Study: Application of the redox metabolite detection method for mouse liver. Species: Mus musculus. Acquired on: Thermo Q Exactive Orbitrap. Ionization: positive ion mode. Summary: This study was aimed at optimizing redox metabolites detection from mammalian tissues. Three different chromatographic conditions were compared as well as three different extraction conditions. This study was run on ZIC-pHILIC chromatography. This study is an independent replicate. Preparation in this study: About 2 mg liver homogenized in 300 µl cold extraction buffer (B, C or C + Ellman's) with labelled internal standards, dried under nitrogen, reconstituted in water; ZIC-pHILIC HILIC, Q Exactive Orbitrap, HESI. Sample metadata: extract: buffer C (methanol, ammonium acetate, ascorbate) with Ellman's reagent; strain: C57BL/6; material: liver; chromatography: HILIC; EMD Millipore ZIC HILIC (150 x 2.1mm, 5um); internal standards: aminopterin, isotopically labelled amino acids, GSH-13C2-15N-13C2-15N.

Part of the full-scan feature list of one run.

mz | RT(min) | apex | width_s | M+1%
74.096 | 10.78 | 4.6e6 | 22 | -
243.026 | 10.81 | 3.7e5 | 22 | -
219.005 | 10.85 | 1.2e6 | 15 | 7
313.029 | 10.85 | 1.1e6 | 13 | 10
237.016 | 10.85 | 6.9e5 | 15 | 8
273.037 | 10.85 | 5.9e5 | 15 | 6
447.067 | 10.89 | 4.5e5 | 13 | 14
252.992 | 10.92 | 3.6e5 | 22 | -
508.003 | 10.96 | 3.4e5 | 20 | 10
104.107 | 11.00 | 5.7e6 | 9 | -
342.139 | 11.00 | 5.5e6 | 9 | 14
309.129 | 11.00 | 3.4e6 | 9 | -
118.086 | 11.00 | 1.6e6 | 9 | -
162.076 | 11.00 | 1.4e6 | 9 | -
305.134 | 11.00 | 1.4e6 | 9 | -
405.009 | 11.00 | 1.4e6 | 15 | 10
505.069 | 11.00 | 1.3e6 | 9 | -
147.076 | 11.00 | 1.3e6 | 9 | -
258.110 | 11.00 | 1.3e6 | 9 | -
130.050 | 11.00 | 1.1e6 | 9 | -
162.112 | 11.00 | 9.3e5 | 9 | -
208.118 | 11.00 | 7.9e5 | 9 | -
190.107 | 11.00 | 7.7e5 | 9 | -
348.070 | 11.00 | 7.1e5 | 15 | 11
422.036 | 11.00 | 6.7e5 | 15 | 11
584.089 | 11.00 | 6.2e5 | 15 | 16
132.077 | 11.00 | 5.7e5 | 9 | -
310.113 | 11.00 | 5.6e5 | 9 | -
204.123 | 11.00 | 5.6e5 | 9 | -
298.096 | 11.00 | 5.5e5 | 9 | -
589.044 | 11.00 | 4.7e5 | 15 | 18
148.060 | 11.00 | 3.1e5 | 9 | -
180.087 | 11.00 | 2.8e5 | 9 | -
144.066 | 11.00 | 2.7e5 | 9 | -
104.107 | 11.14 | 1.3e7 | 9 | -
74.096 | 11.14 | 4.7e6 | 13 | -
386.047 | 11.14 | 9.9e5 | 15 | 11
152.057 | 11.14 | 4.7e5 | 15 | -
364.065 | 11.18 | 4.4e6 | 15 | 10
114.091 | 11.18 | 6.4e5 | 96 | -
